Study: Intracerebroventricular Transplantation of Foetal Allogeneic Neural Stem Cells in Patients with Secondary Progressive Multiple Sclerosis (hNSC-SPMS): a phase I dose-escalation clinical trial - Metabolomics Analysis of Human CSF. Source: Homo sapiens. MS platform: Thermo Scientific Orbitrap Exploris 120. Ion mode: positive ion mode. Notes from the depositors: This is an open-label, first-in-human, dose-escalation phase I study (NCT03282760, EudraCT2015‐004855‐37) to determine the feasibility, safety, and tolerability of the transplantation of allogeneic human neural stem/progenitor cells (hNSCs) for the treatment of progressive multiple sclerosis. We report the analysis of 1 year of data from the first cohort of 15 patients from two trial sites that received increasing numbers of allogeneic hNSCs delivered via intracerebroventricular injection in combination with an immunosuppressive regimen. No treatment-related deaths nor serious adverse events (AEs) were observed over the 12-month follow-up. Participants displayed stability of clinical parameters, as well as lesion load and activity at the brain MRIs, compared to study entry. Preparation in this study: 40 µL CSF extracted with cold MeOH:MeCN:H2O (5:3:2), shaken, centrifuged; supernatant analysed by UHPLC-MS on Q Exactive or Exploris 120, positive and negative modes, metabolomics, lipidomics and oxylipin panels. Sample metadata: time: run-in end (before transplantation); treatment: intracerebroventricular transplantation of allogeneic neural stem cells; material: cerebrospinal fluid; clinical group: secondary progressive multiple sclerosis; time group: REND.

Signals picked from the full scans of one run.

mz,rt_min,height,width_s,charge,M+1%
406.293,2.44,2.1e5,3,1,26
130.159,2.44,1.6e5,4,-,-
123.964,2.44,1.1e5,4,-,-
147.984,2.44,1.1e5,3,-,-
69.045,2.44,9.7e4,2,-,-
261.131,2.44,8.9e4,4,-,-
225.649,2.44,8.4e4,2,-,-
88.112,2.44,7.2e4,3,-,-
548.059,2.44,5.4e4,2,-,-
300.061,2.44,5.2e4,2,-,-
790.249,2.44,4.7e4,2,-,-
279.159,2.44,5.6e5,1,-,-
100.112,2.44,5.4e4,4,-,-
149.023,2.45,1.9e5,1,-,-
348.290,2.45,9.2e4,3,-,-
556.156,2.45,6.2e5,2,1,51
565.105,2.45,1.7e5,2,-,-
158.096,2.45,1.0e5,3,-,-
401.287,2.46,4.9e5,2,-,-
103.956,2.46,1.4e5,8,-,-
326.378,2.46,1.2e5,2,-,-
729.230,2.46,5.5e5,4,1,44
844.144,2.46,3.7e5,4,-,-
733.147,2.46,2.6e5,3,-,-
249.059,2.46,1.3e5,2,-,-
767.126,2.46,1.1e5,3,-,-
357.261,2.47,7.2e5,1,-,-
725.142,2.47,4.9e5,6,1,68
691.140,2.47,3.6e5,3,-,-
299.062,2.47,7.2e5,3,-,-
315.093,2.47,5.7e5,2,-,-
359.029,2.47,4.1e5,2,-,-
599.240,2.47,2.0e5,2,-,-
670.156,2.47,1.9e5,2,-,-
716.229,2.47,1.4e5,5,-,-
248.059,2.47,7.1e5,4,-,-
224.063,2.47,6.3e5,3,-,-
298.082,2.47,5.9e5,2,-,-
692.145,2.47,5.1e5,3,1,57
447.100,2.47,3.1e5,2,-,-
739.107,2.47,3.1e5,3,1,58
225.043,2.47,9.2e4,2,-,-
843.144,2.48,6.9e5,4,-,-
308.026,2.48,3.3e5,3,-,-
322.078,2.48,3.3e5,2,-,-
281.051,2.48,2.5e5,4,-,-
677.122,2.48,1.4e5,3,-,-
149.045,2.48,1.3e5,2,-,-
316.092,2.48,1.1e5,2,-,-
728.229,2.48,7.1e5,4,-,-
845.143,2.48,2.9e5,3,1,59
717.229,2.48,2.4e5,3,1,54
373.081,2.48,1.5e5,3,-,-
732.149,2.49,5.4e5,3,-,-
569.251,2.49,3.5e5,1,-,-
734.243,2.49,2.4e5,3,-,-
370.057,2.49,2.0e5,4,-,-
80.037,2.49,1.9e5,5,-,-
392.314,2.49,1.6e5,2,-,-
911.132,2.49,1.6e5,1,-,-
382.044,2.49,2.5e5,4,-,-
727.139,2.49,2.1e5,4,-,-
240.166,2.50,2.0e5,1,-,-
80.050,2.51,4.7e5,8,-,-
102.128,2.51,3.0e5,10,-,-
130.159,2.51,1.5e5,5,-,-
160.112,2.51,1.0e5,2,-,-
79.029,2.51,8.0e4,2,-,-
100.076,2.51,6.7e4,3,-,-
487.324,2.51,3.2e5,1,-,-
283.224,2.51,8.4e4,2,-,-
845.113,2.51,8.1e4,2,1,82
547.059,2.51,6.8e4,1,-,-
648.410,2.51,6.2e4,2,-,-
100.112,2.51,6.0e4,4,-,-
130.533,2.51,5.2e4,3,-,-
443.298,2.52,7.1e5,1,-,-
121.966,2.52,2.4e5,6,-,-
783.187,2.52,8.5e4,4,-,-
675.430,2.52,7.6e4,2,-,-
776.232,2.52,7.1e4,4,-,-
502.293,2.52,5.1e4,2,-,-
725.671,2.52,4.3e4,3,-,-
298.274,2.52,5.5e5,1,1,19
280.264,2.52,4.8e5,1,-,-
711.129,2.52,1.4e5,1,1,68
174.128,2.52,1.2e5,5,-,-
795.204,2.52,9.4e4,4,1,79
105.954,2.52,8.5e4,4,-,-
170.096,2.52,7.9e4,4,-,-
706.611,2.52,7.9e4,2,-,-
708.851,2.52,7.4e4,2,-,-
678.841,2.52,6.9e4,3,-,-
217.105,2.52,6.9e4,5,-,-
639.407,2.52,6.8e4,2,-,-
632.906,2.52,6.0e4,2,-,-
777.233,2.52,5.8e4,3,-,-
692.835,2.52,4.6e4,4,-,-
791.249,2.52,4.6e4,3,-,-
390.111,2.52,4.5e4,4,-,-
